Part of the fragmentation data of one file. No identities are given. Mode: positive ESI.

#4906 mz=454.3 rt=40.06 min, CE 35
363.3  17; 379.8  18; 382.8  25; 389.9  17; 390.8  24; 392.7  19; 393.8  21; 396.3  23; 397.6  31; 399.4  20; 409.6  16; 410.5  36; 411.6  18; 412.4  16; 415.9  17; 428.0  16; 428.9  34; 435.7  29; 436.3  47; 437.2  47; 438.3  19; 439.4  36; 441.8  18; 443.5  18; 444.9  62; 445.7  100; 447.1  17; 454.5  22

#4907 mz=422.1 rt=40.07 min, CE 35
239.9  36; 306.4  20; 307.2  22; 334.9  19; 347.6  27; 348.6  25; 351.2  22; 352.1  30; 358.1  28; 364.1  30; 365.5  26; 366.3  23; 377.9  94; 379.0  63; 381.2  23; 395.0  20; 395.9  29; 396.8  23; 403.7  70; 404.5  32; 405.4  25; 409.7  23; 412.1  39; 413.0  100; 413.7  37; 415.7  58; 416.7  20; 421.9  36

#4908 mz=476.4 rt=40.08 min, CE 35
237.4  24; 294.7  28; 303.3  17; 390.3  17; 403.2  17; 410.3  21; 411.5  45; 418.9  37; 419.9  20; 432.2  34; 433.2  33; 434.3  24; 435.3  18; 450.8  21; 451.7  17; 457.6  82; 458.6  85; 459.5  37; 460.3  18; 461.6  20; 463.3  89; 464.2  100; 465.6  78; 466.9  57; 468.0  70; 468.8  26; 469.7  63; 476.6  65

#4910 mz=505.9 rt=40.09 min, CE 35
302.2  23; 430.6  29; 434.9  21; 440.3  38; 441.3  26; 444.7  20; 446.0  21; 448.1  37; 450.1  26; 461.1  30; 461.9  63; 462.7  48; 463.9  26; 465.0  35; 479.8  26; 487.7  100; 489.4  36; 490.1  23; 490.8  21; 491.8  23; 493.3  59; 494.1  35; 495.3  40; 496.2  62; 496.8  36; 497.7  22; 499.2  42; 506.1  38

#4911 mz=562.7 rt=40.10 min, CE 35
423.2  4; 435.3  7; 471.6  4; 488.3  5; 489.1  9; 490.0  5; 495.9  4; 500.8  8; 501.8  6; 503.3  5; 504.8  11; 506.0  6; 506.9  4; 509.4  4; 518.1  11; 518.9  8; 536.2  7; 544.2  20; 545.1  10; 546.3  5; 547.6  4; 548.8  4; 550.2  7; 551.0  8; 552.9  87; 553.7  100; 554.8  7; 562.9  7

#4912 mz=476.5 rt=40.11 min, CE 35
237.2  7; 240.1  4; 294.9  13; 345.3  4; 353.2  6; 402.4  8; 403.7  5; 408.4  4; 411.3  26; 417.9  4; 419.0  10; 420.1  5; 431.5  5; 432.4  5; 435.0  4; 457.7  11; 458.4  9; 459.4  31; 460.5  9; 463.4  16; 464.4  100; 465.7  26; 467.0  10; 467.9  11; 468.8  16; 469.9  24; 470.6  18; 476.5  9

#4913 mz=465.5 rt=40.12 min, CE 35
201.1  51; 228.9  19; 240.1  28; 241.1  23; 294.7  20; 331.6  24; 344.0  20; 352.3  29; 353.2  43; 354.1  27; 355.1  31; 391.7  23; 394.2  27; 402.3  19; 408.4  22; 409.1  47; 421.0  34; 421.9  30; 447.1  88; 448.0  37; 449.5  27; 450.6  26; 452.4  19; 453.4  100; 455.7  64; 456.7  67; 457.8  55; 465.7  25

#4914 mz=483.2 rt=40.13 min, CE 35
223.1  2; 237.2  13; 239.9  5; 294.7  11; 326.1  3; 395.3  2; 397.3  5; 402.5  3; 403.2  2; 408.9  5; 410.8  3; 411.8  2; 414.3  3; 419.0  2; 424.9  3; 438.3  3; 439.1  5; 439.9  5; 454.7  3; 457.1  4; 464.4  4; 465.3  21; 466.5  16; 470.8  100; 471.5  39; 473.4  10; 474.4  8; 476.6  19

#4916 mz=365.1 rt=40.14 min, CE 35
185.1  39; 213.0  84; 287.6  24; 290.3  18; 293.6  37; 303.1  18; 304.8  24; 307.6  31; 310.9  21; 314.9  22; 320.9  55; 321.8  48; 322.7  22; 323.8  38; 332.5  26; 338.0  36; 338.8  32; 340.0  42; 346.9  38; 347.7  18; 350.1  19; 354.2  40; 355.7  100; 356.6  21; 358.5  31; 361.2  23; 362.1  27; 364.8  60

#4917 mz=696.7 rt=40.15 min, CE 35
473.4  2; 474.5  3; 567.2  2; 588.5  3; 589.5  3; 678.8  4; 687.2  100; 688.2  3

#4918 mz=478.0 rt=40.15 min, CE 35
288.3  69; 330.2  11; 405.9  19; 407.0  14; 413.5  14; 419.2  15; 421.6  12; 434.7  25; 435.4  11; 436.1  20; 437.5  18; 451.8  16; 457.5  26; 458.4  24; 459.5  41; 460.4  31; 461.2  27; 462.6  22; 463.4  26; 464.1  16; 465.6  17; 466.4  24; 467.6  27; 468.5  100; 469.5  27; 470.4  18; 471.3  47; 477.6  21

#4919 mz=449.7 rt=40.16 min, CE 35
339.0  19; 375.0  26; 376.0  30; 376.9  40; 378.1  30; 379.9  17; 381.1  21; 388.1  33; 389.3  22; 390.1  23; 393.2  26; 394.9  22; 396.3  29; 405.0  81; 406.0  71; 407.2  19; 408.2  21; 422.5  29; 423.8  51; 431.2  100; 432.2  72; 434.1  27; 435.5  39; 437.2  30; 440.1  65; 440.8  33; 441.7  28; 449.9  69

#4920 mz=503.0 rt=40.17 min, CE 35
387.8  17; 429.2  28; 435.1  15; 439.7  20; 440.9  20; 442.8  21; 445.4  36; 458.3  20; 459.2  39; 460.1  31; 461.5  33; 462.9  22; 476.5  25; 482.9  21; 484.3  41; 485.2  50; 486.4  41; 487.4  37; 488.7  44; 490.3  49; 491.1  57; 492.3  48; 493.4  100; 494.2  81; 495.0  18; 496.2  32; 497.8  25; 502.8  42

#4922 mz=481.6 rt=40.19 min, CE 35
223.1  3; 237.2  4; 240.2  4; 294.7  4; 352.2  3; 353.2  14; 354.2  3; 406.9  2; 408.7  2; 414.3  3; 415.5  3; 417.3  2; 422.2  5; 436.4  3; 437.4  4; 438.3  3; 440.1  3; 461.5  3; 463.2  4; 463.9  7; 465.4  96; 466.2  4; 469.6  100; 470.7  10; 471.8  8; 472.8  4; 475.3  6; 481.2  6

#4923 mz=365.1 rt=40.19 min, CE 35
184.9  29; 213.0  66; 277.8  23; 281.0  13; 283.8  15; 288.2  25; 288.9  16; 291.9  12; 305.1  38; 308.4  16; 321.0  27; 322.1  23; 324.9  15; 326.1  26; 336.7  35; 337.9  27; 338.9  27; 340.1  36; 346.5  23; 347.2  42; 348.2  18; 349.9  11; 352.3  15; 355.9  100; 356.8  21; 359.5  15; 362.4  12; 365.0  37

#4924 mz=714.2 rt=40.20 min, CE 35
588.6  2; 632.2  2; 641.1  5; 696.1  41; 704.4  5; 705.1  100

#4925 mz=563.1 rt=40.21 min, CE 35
489.6  4; 495.1  2; 498.1  2; 505.3  3; 519.8  3; 521.6  3; 522.8  3; 536.8  3; 542.8  4; 544.3  9; 545.1  15; 546.1  2; 547.9  4; 549.7  3; 550.7  6; 551.7  3; 553.7  100; 554.6  10; 563.2  2

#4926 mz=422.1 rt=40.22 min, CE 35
240.1  23; 294.0  23; 331.9  32; 348.6  28; 350.0  34; 351.3  23; 352.3  32; 357.0  25; 361.8  24; 364.0  31; 374.0  26; 377.2  54; 377.9  100; 379.1  52; 381.0  23; 395.0  28; 395.8  31; 396.8  44; 398.3  37; 403.2  62; 404.1  79; 405.1  35; 409.7  41; 412.2  93; 413.0  88; 413.6  74; 415.8  41; 421.8  69

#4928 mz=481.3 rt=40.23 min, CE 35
223.0  2; 237.2  5; 240.0  5; 294.9  4; 325.1  7; 352.4  7; 353.2  10; 354.1  3; 395.7  4; 401.2  2; 408.9  3; 419.0  3; 422.2  6; 424.5  2; 436.9  3; 437.9  3; 440.3  5; 460.7  6; 463.2  9; 464.4  9; 465.4  100; 466.3  4; 468.7  10; 469.5  95; 470.8  3; 471.8  4; 472.4  6; 474.6  8

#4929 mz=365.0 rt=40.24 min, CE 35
185.2  54; 213.1  85; 258.8  29; 261.1  25; 279.4  41; 288.2  52; 290.7  29; 292.0  24; 294.0  49; 304.8  51; 307.0  57; 309.0  25; 311.5  29; 319.3  43; 320.0  79; 320.9  100; 321.7  79; 323.0  54; 336.7  24; 339.0  58; 339.9  25; 346.3  28; 347.3  67; 352.4  26; 354.9  36; 355.8  93; 356.6  74; 365.2  45

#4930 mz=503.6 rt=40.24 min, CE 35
298.8  34; 375.9  30; 393.8  22; 415.0  24; 430.2  36; 433.2  40; 435.7  26; 439.1  27; 443.0  36; 444.3  31; 446.9  23; 458.8  70; 459.8  76; 460.7  35; 477.6  23; 483.8  22; 485.0  70; 485.9  41; 487.8  31; 489.0  44; 491.1  100; 491.9  26; 493.7  95; 494.4  56; 495.0  51; 497.7  36; 498.6  26; 503.7  43

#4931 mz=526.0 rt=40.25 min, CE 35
391.1  37; 451.8  36; 453.2  20; 462.5  30; 466.2  25; 467.6  31; 468.5  20; 469.6  34; 471.8  21; 481.1  24; 481.9  55; 483.0  31; 484.3  52; 499.5  45; 506.6  24; 507.3  24; 508.1  75; 509.4  28; 510.2  26; 511.1  41; 513.6  79; 514.4  27; 515.3  43; 516.6  100; 517.3  78; 518.1  24; 520.7  25; 525.7  48

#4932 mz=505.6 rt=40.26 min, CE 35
416.4  18; 418.5  18; 432.2  22; 433.1  33; 435.7  32; 438.9  20; 440.4  48; 444.1  18; 447.9  41; 450.0  28; 460.2  22; 461.0  58; 462.1  52; 463.7  48; 464.6  20; 478.9  19; 479.9  19; 486.9  37; 487.5  33; 488.1  40; 489.7  63; 490.4  25; 493.2  48; 494.0  33; 495.6  100; 496.3  58; 497.1  52; 498.9  17

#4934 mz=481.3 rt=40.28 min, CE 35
223.0  4; 237.3  7; 240.0  11; 294.9  3; 325.1  6; 353.2  9; 395.1  3; 402.6  3; 409.1  3; 414.3  4; 418.7  6; 422.1  6; 424.2  4; 437.2  7; 439.3  3; 440.2  3; 454.6  3; 461.0  4; 463.2  8; 464.2  6; 465.3  100; 466.5  2; 468.7  15; 469.4  95; 471.6  6; 472.6  6; 474.8  7; 480.9  4

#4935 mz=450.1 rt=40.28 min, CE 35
199.0  8; 300.2  7; 322.2  6; 323.1  11; 355.4  2; 364.6  2; 376.1  3; 381.1  7; 384.9  2; 386.0  3; 390.2  4; 404.9  3; 405.9  3; 407.0  4; 429.5  4; 431.3  7; 432.2  8; 433.2  2; 435.0  4; 437.2  3; 438.0  5; 440.3  7; 441.0  100; 443.5  2

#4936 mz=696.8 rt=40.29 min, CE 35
473.5  2; 474.4  3; 588.5  3; 589.6  4; 678.3  6; 687.2  100; 688.1  7

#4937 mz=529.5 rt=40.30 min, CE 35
420.7  14; 437.1  17; 454.8  23; 457.1  14; 460.0  16; 462.8  18; 464.8  24; 465.6  18; 468.7  25; 472.7  21; 476.8  16; 484.5  26; 485.5  40; 486.3  36; 487.6  26; 488.6  19; 502.3  19; 503.4  21; 511.1  50; 512.1  46; 513.5  49; 515.0  22; 516.9  45; 517.8  50; 519.0  16; 520.1  100; 521.0  21; 523.3  17

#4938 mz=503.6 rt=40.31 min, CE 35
412.9  17; 431.1  23; 432.3  21; 435.3  17; 436.5  26; 441.3  19; 443.2  23; 444.6  23; 446.0  36; 446.8  17; 448.7  16; 458.8  42; 459.8  53; 460.7  36; 462.0  20; 476.6  25; 477.6  20; 483.6  22; 484.9  70; 485.5  40; 486.3  24; 487.3  49; 488.4  22; 490.1  22; 491.1  77; 491.9  24; 493.9  65; 494.6  100

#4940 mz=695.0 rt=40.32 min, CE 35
353.1  3; 460.5  2; 473.4  9; 537.2  3; 555.3  5; 566.6  4; 588.6  10; 622.1  3; 630.6  3; 677.5  10; 686.1  100

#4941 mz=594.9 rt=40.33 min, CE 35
466.5  28; 475.4  19; 484.2  28; 504.0  21; 507.9  23; 509.9  28; 514.1  22; 521.3  19; 523.0  30; 523.8  29; 526.0  56; 530.1  33; 533.5  23; 534.4  25; 542.7  27; 550.3  37; 551.0  43; 552.1  44; 569.5  27; 576.2  100; 577.2  44; 579.3  96; 581.2  31; 582.2  35; 584.3  45; 585.2  60; 586.1  97; 594.9  43
